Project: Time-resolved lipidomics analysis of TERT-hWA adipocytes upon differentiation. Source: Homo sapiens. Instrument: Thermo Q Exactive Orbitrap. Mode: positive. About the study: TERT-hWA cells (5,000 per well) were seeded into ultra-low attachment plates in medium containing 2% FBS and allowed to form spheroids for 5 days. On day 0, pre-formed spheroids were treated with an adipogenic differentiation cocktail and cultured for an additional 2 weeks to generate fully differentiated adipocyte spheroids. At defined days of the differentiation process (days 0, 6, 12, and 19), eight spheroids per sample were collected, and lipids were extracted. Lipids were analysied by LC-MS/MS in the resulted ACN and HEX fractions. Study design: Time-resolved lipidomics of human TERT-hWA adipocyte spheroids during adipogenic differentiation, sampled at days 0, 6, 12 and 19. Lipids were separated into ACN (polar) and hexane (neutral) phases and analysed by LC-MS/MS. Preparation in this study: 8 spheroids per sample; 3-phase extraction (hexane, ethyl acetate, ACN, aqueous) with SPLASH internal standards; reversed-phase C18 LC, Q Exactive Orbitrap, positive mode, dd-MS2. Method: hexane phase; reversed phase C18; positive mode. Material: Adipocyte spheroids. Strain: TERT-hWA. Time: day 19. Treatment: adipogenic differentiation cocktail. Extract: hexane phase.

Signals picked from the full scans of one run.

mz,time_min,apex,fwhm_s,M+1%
332.916,16.36,5.1e4,78,-
852.766,16.41,6.3e4,13,-
276.217,16.41,4.7e4,21,-
411.347,16.45,9.8e4,21,-
768.708,16.45,9.0e4,11,-
332.331,16.45,4.9e4,105,-
276.119,16.45,4.7e4,29,-
412.854,16.50,1.4e5,247,-
285.298,16.50,5.8e4,45,-
777.813,16.50,4.9e4,70,-
776.677,16.58,7.5e4,27,-
317.115,16.67,1.4e5,110,-
911.709,16.67,6.8e4,27,-
383.331,16.67,5.6e4,21,-
268.176,16.67,5.0e4,45,-
701.256,16.67,4.9e4,43,-
293.173,16.67,4.5e4,86,-
762.820,16.67,4.4e4,56,-
283.152,16.67,4.2e4,19,-
752.678,16.72,2.4e5,16,52
920.313,16.72,1.8e5,13,90
481.285,16.72,9.6e4,116,-
415.273,16.72,7.3e4,180,-
400.828,16.72,6.8e4,237,-
571.436,16.72,5.4e4,32,-
338.269,16.72,5.0e4,40,-
391.108,16.72,4.6e4,19,-
302.145,16.76,2.2e5,239,-
553.460,16.76,2.1e5,38,47
737.575,16.76,2.1e5,13,-
732.618,16.76,1.6e5,13,47
469.330,16.76,8.5e4,108,-
269.075,16.76,4.4e4,22,-
698.631,16.81,1.8e5,27,49
703.586,16.81,1.2e5,21,53
350.987,16.81,6.7e4,107,-
538.800,16.81,5.1e4,35,-
271.033,16.81,5.0e4,22,-
570.437,16.85,2.1e5,102,-
913.727,16.85,1.6e5,24,58
311.256,16.85,6.4e4,94,-
442.303,16.85,5.9e4,30,-
349.060,16.85,5.6e4,35,-
305.252,16.85,5.5e4,180,-
335.175,16.85,5.1e4,30,-
283.226,16.85,4.2e4,24,-
845.665,16.90,1.6e5,14,65
437.876,16.90,1.4e5,250,-
849.754,16.90,1.2e5,11,58
755.617,16.94,1.3e5,40,53
819.649,16.94,1.1e5,43,47
750.662,16.99,1.9e5,56,56
814.693,16.99,1.3e5,51,-
915.744,16.99,8.5e4,16,-
859.678,16.99,7.7e4,24,-
549.488,16.99,7.1e4,24,-
699.598,16.99,6.6e4,14,-
577.519,16.99,5.9e4,11,-
752.791,16.99,5.8e4,180,-
906.776,17.03,1.0e5,13,-
922.841,17.03,7.3e4,38,-
709.825,17.03,6.1e4,443,-
901.775,17.03,5.4e4,16,-
863.635,17.08,2.3e5,13,52
860.771,17.08,1.8e5,13,60
832.741,17.08,1.4e5,16,69
519.441,17.08,1.3e5,13,-
861.694,17.08,1.0e5,13,-
301.162,17.08,5.9e4,231,-
429.319,17.08,5.7e4,183,-
666.689,17.08,5.6e4,16,-
300.217,17.08,5.1e4,156,-
921.753,17.08,5.0e4,24,-
848.770,17.12,2.3e5,27,56
834.754,17.12,1.3e5,30,54
812.730,17.12,6.8e4,11,-
833.242,17.12,6.1e4,30,161
916.797,17.12,5.6e4,67,-
974.813,17.12,4.8e4,67,-
871.680,17.17,1.9e5,21,61
918.812,17.17,1.2e5,35,61
764.605,17.17,8.5e4,19,-
262.165,17.17,6.1e4,169,-
807.726,17.21,7.8e4,19,-
921.831,17.21,7.1e4,56,-
560.424,17.21,6.6e4,121,-
822.754,17.26,1.7e5,19,52
808.740,17.26,8.4e4,13,-
764.619,17.26,7.2e4,21,-
1159.910,17.26,7.1e4,27,82
313.235,17.26,6.1e4,148,-
332.331,17.26,5.2e4,54,-
285.243,17.26,5.0e4,59,-
322.223,17.26,4.8e4,22,-
845.663,17.30,2.0e5,19,70
256.851,17.30,7.1e4,178,-
861.638,17.30,5.8e4,13,-
478.179,17.35,5.0e4,73,-
837.639,17.39,2.7e5,35,56
340.930,17.39,6.6e4,467,-
270.978,17.39,5.1e4,121,-
299.258,17.39,4.8e4,13,-
557.447,17.39,4.8e4,32,-
760.823,17.44,1.5e5,538,-
616.816,17.44,8.8e4,670,-
615.488,17.44,5.1e4,22,-
377.327,17.44,4.9e4,46,-
733.576,17.48,3.0e5,19,50
885.673,17.48,2.3e5,11,65
344.866,17.48,1.0e5,850,-
422.327,17.48,9.0e4,261,-
378.901,17.48,7.5e4,680,-
410.857,17.53,2.3e5,812,-
913.670,17.53,2.2e5,13,65
901.774,17.53,8.2e4,11,-
915.744,17.53,7.9e4,11,-
684.804,17.53,7.6e4,543,-
286.907,17.53,7.3e4,729,-
331.223,17.53,6.2e4,546,-
272.222,17.53,4.5e4,32,-
606.788,17.53,4.3e4,35,-
573.851,17.57,8.8e4,438,-
301.901,17.57,7.7e4,245,-
305.253,17.57,5.3e4,48,-
429.262,17.57,4.9e4,35,-
809.664,17.62,2.8e5,24,63
825.638,17.62,8.7e4,19,-
269.136,17.62,6.2e4,167,-
832.740,17.62,5.8e4,11,-
429.319,17.62,4.8e4,27,-
255.059,17.66,2.5e5,46,-
887.653,17.66,2.2e5,16,66
359.241,17.66,1.4e5,433,-
276.879,17.66,5.8e4,239,-
495.835,17.66,5.5e4,46,-
441.298,17.71,1.8e5,239,-
274.882,17.71,8.2e4,852,-
348.990,17.71,7.8e4,164,-
391.108,17.71,5.1e4,32,-
604.791,17.71,4.8e4,38,-
285.131,17.71,4.7e4,21,-
631.810,17.71,3.8e4,16,-
799.623,17.75,1.2e5,19,54
567.322,17.75,8.6e4,306,-
588.553,17.75,7.7e4,48,-
299.147,17.75,6.3e4,170,-
267.158,17.75,6.2e4,159,-
352.248,17.75,5.7e4,159,-
427.847,17.75,5.6e4,51,-
311.147,17.75,4.9e4,27,-
701.410,17.75,4.5e4,16,-
393.298,17.79,2.1e5,54,27
309.204,17.79,1.4e5,169,-
773.607,17.79,1.3e5,13,-
480.841,17.79,1.2e5,247,-
850.698,17.79,9.6e4,13,-
425.215,17.79,8.6e4,430,-
641.839,17.79,7.3e4,239,-
349.061,17.79,6.5e4,24,-
536.804,17.79,5.6e4,40,-
450.358,17.79,5.6e4,145,-
284.994,17.79,5.5e4,169,-
420.969,17.79,5.2e4,27,-
538.800,17.79,5.0e4,46,-
925.783,17.79,5.0e4,11,-
267.121,17.79,4.5e4,19,-
553.460,17.84,2.3e5,32,42
546.832,17.84,1.7e5,247,-
490.870,17.84,1.4e5,640,-
350.988,17.84,7.7e4,38,-
311.256,17.84,7.0e4,51,-
288.181,17.84,4.9e4,29,-
571.437,17.84,4.8e4,24,-
310.913,17.84,4.8e4,32,-
915.685,17.88,2.1e5,14,-
422.882,17.88,1.9e5,694,-
922.787,17.88,6.6e4,11,-
335.175,17.88,6.1e4,30,-
470.813,17.88,5.7e4,46,-
271.115,17.88,5.7e4,54,-
253.142,17.88,4.9e4,40,-
289.142,17.88,4.6e4,32,-
777.814,17.88,4.6e4,22,-
299.110,17.93,2.0e5,451,-
478.844,17.93,1.8e5,769,-
915.742,17.93,9.8e4,11,-
922.842,17.93,9.3e4,27,-
261.110,17.93,8.2e4,347,-
651.867,17.93,6.9e4,242,-
269.075,17.93,4.8e4,30,-
863.655,17.98,2.1e5,46,57
366.264,17.98,6.2e4,118,-
726.660,18.02,1.8e5,19,70
939.765,18.02,7.2e4,21,-
429.319,18.02,5.8e4,13,-
934.809,18.06,3.0e5,13,60
1095.630,18.06,1.2e5,13,-
896.820,18.06,1.0e5,22,-
560.423,18.06,9.5e4,54,-
269.175,18.06,6.7e4,62,-
351.578,18.06,5.7e4,32,-
384.347,18.06,5.2e4,16,-
923.851,18.06,5.2e4,13,-
274.202,18.06,4.9e4,56,-
881.635,18.11,2.7e5,13,72
1027.643,18.11,2.2e5,13,48
959.651,18.11,2.1e5,13,73
1017.610,18.11,1.2e5,13,-
908.653,18.11,1.2e5,11,59
949.626,18.11,1.0e5,11,-
830.723,18.11,9.7e4,46,-
923.773,18.11,9.3e4,11,-
295.227,18.11,8.4e4,277,-
272.149,18.11,8.0e4,454,-
389.254,18.11,7.8e4,57,-
921.831,18.15,1.0e5,24,-
296.207,18.15,8.2e4,436,-
906.825,18.15,7.3e4,180,-
422.290,18.15,6.2e4,22,-
272.259,18.15,5.0e4,67,-
285.298,18.15,4.6e4,59,-
319.225,18.20,1.2e5,269,-
840.761,18.20,1.1e5,14,-
750.560,18.20,1.0e5,425,-
441.788,18.20,9.5e4,446,-
261.131,18.20,8.3e4,331,-
497.425,18.20,8.0e4,162,-
388.255,18.20,6.9e4,159,-
268.175,18.20,6.0e4,102,-
400.233,18.20,5.9e4,62,-
862.749,18.24,1.4e5,14,73
792.567,18.24,1.4e5,14,-
300.202,18.24,1.4e5,1178,-
797.738,18.24,1.2e5,25,-
443.335,18.24,1.0e5,261,-
923.609,18.24,9.5e4,19,-
856.736,18.24,8.9e4,11,-
281.165,18.24,7.0e4,288,-
470.246,18.24,6.8e4,129,-
285.242,18.24,6.6e4,89,-
1001.626,18.29,2.9e5,16,54
775.684,18.29,2.8e5,14,61
908.789,18.29,2.5e5,19,67
1069.610,18.29,1.6e5,16,-
920.826,18.29,1.5e5,30,-
991.598,18.29,1.2e5,16,57
495.441,18.29,1.2e5,11,-
928.833,18.29,9.3e4,27,-
583.378,18.29,8.5e4,127,-
351.330,18.29,7.4e4,417,-
271.227,18.29,7.4e4,119,-
493.425,18.33,1.8e5,19,33
809.740,18.33,1.4e5,24,-
829.607,18.33,1.2e5,11,-
380.280,18.33,1.1e5,146,-
931.759,18.33,1.0e5,19,-
1187.941,18.33,9.1e4,27,88
749.667,18.33,8.7e4,11,-
284.267,18.33,8.0e4,328,-
295.212,18.33,7.5e4,113,-
322.223,18.33,7.0e4,59,-
318.191,18.33,6.7e4,301,-
644.495,18.33,6.4e4,119,-
319.284,18.33,6.1e4,49,-
283.190,18.33,5.9e4,38,-
761.222,18.33,5.1e4,57,-
836.769,18.38,2.9e5,19,66
889.667,18.38,1.7e5,24,73
646.459,18.38,6.0e4,13,-
377.326,18.42,6.3e4,51,-
300.217,18.42,5.5e4,57,-
338.269,18.42,5.2e4,81,-
276.119,18.42,4.8e4,19,-
344.105,18.47,7.0e4,599,-
563.370,18.47,6.3e4,49,-
478.179,18.47,5.7e4,46,-
272.259,18.47,5.5e4,35,-
1161.927,18.47,4.9e4,11,-
761.606,18.52,2.2e5,14,-
941.701,18.52,8.4e4,11,-
925.726,18.56,2.2e5,11,60
311.929,18.56,1.4e5,54,-
261.243,18.56,7.3e4,455,-
709.516,18.56,6.2e4,38,-
331.223,18.56,6.2e4,46,-
499.905,18.56,5.5e4,43,-
274.201,18.56,4.8e4,35,-
355.289,18.56,4.6e4,24,-
853.669,18.61,2.4e5,16,51
330.009,18.61,1.4e5,360,-
614.819,18.61,1.2e5,65,-
682.806,18.61,1.1e5,62,-
769.634,18.61,9.5e4,38,57
363.252,18.61,8.2e4,409,-
276.879,18.61,6.1e4,40,-
479.393,18.61,5.5e4,24,-
308.207,18.61,5.0e4,16,-
692.835,18.65,1.9e5,599,-
370.129,18.65,7.9e4,357,-
428.199,18.65,7.6e4,341,-
332.206,18.65,7.1e4,288,-
694.833,18.65,6.8e4,438,-
588.553,18.65,5.0e4,22,-
300.896,18.65,4.9e4,16,-
624.848,18.70,2.6e5,621,-
431.918,18.70,8.2e4,49,-
359.205,18.70,7.7e4,40,-
610.625,18.70,5.5e4,30,-
752.791,18.70,5.1e4,40,-
372.136,18.74,6.9e4,46,-
305.252,18.74,6.8e4,57,-
590.398,18.74,5.5e4,27,-
310.913,18.74,5.3e4,35,-
285.298,18.74,4.6e4,24,-
604.791,18.74,4.6e4,16,-
284.910,18.79,2.3e5,54,-
354.895,18.79,1.9e5,788,-
336.129,18.79,1.1e5,35,-
890.673,18.79,8.3e4,11,-
430.244,18.79,7.6e4,27,-
422.327,18.79,6.8e4,35,-
400.828,18.79,6.3e4,30,-
384.208,18.79,6.0e4,35,-
450.358,18.79,5.8e4,30,-
468.815,18.79,5.6e4,27,-
402.825,18.79,5.2e4,30,-
480.841,18.83,1.2e5,40,-
505.864,18.83,1.0e5,38,-
548.829,18.83,9.0e4,43,-
286.907,18.83,7.7e4,43,-
469.330,18.83,7.2e4,30,-
1072.741,18.88,2.1e5,13,82
478.844,18.88,1.8e5,46,-
393.298,18.88,1.6e5,35,-
553.460,18.88,1.4e5,30,42
317.115,18.88,1.3e5,32,-
801.639,18.88,1.3e5,16,57
587.549,18.88,1.2e5,38,-
378.900,18.88,8.3e4,49,-
573.850,18.88,8.2e4,40,-
351.243,18.88,7.5e4,59,-
261.110,18.88,7.1e4,46,-
481.285,18.88,7.1e4,27,-
350.987,18.88,6.8e4,27,-
301.900,18.88,6.4e4,40,-
299.147,18.88,5.8e4,30,-
400.233,18.88,4.5e4,27,-
429.241,18.92,2.9e5,35,-
576.536,18.92,2.5e5,43,41
379.917,18.92,1.9e5,54,-
255.059,18.92,1.9e5,35,-
342.869,18.92,1.6e5,49,-
441.298,18.92,1.6e5,35,-
515.892,18.92,1.5e5,54,-
943.716,18.92,1.3e5,11,71
559.518,18.92,1.3e5,38,39
863.712,18.92,1.3e5,19,-
685.436,18.92,1.2e5,35,50
351.100,18.92,1.2e5,35,-
369.888,18.92,1.2e5,43,-
558.858,18.92,1.1e5,665,-
344.866,18.92,1.1e5,43,-
425.215,18.92,7.9e4,32,-
414.183,18.92,7.6e4,49,-
348.990,18.92,7.6e4,32,-
264.928,18.92,7.3e4,46,-
389.254,18.92,7.2e4,24,-
567.322,18.92,6.8e4,40,-
256.851,18.92,6.8e4,40,-
320.316,18.92,6.2e4,46,-
349.060,18.92,6.0e4,22,-
269.136,18.92,5.8e4,27,-
313.162,18.92,5.6e4,51,-
408.917,18.92,5.3e4,46,-
470.812,18.92,5.0e4,24,-
634.877,18.96,2.7e5,565,-
447.904,18.96,1.9e5,57,-
340.929,18.96,8.1e4,46,-
616.817,18.96,7.9e4,41,-
651.867,18.96,6.7e4,40,-
427.847,18.96,5.6e4,35,-
267.158,18.96,5.3e4,49,-
536.803,18.96,5.2e4,32,-
272.941,18.96,5.1e4,24,-
754.693,19.01,1.4e5,16,-
288.955,19.01,1.1e5,264,-
257.136,19.01,1.0e5,312,-
274.881,19.01,9.1e4,46,-
684.804,19.01,7.5e4,49,-
719.854,19.01,6.8e4,41,-
709.826,19.01,6.3e4,35,-
301.162,19.01,5.4e4,51,-
702.864,19.05,1.9e5,471,-
859.758,19.05,1.4e5,32,-
493.409,19.05,9.5e4,215,-
263.082,19.05,6.4e4,100,-
1055.672,19.10,2.0e5,11,-
478.390,19.10,1.8e5,266,-
884.770,19.10,1.7e5,16,-
414.313,19.10,1.2e5,148,-
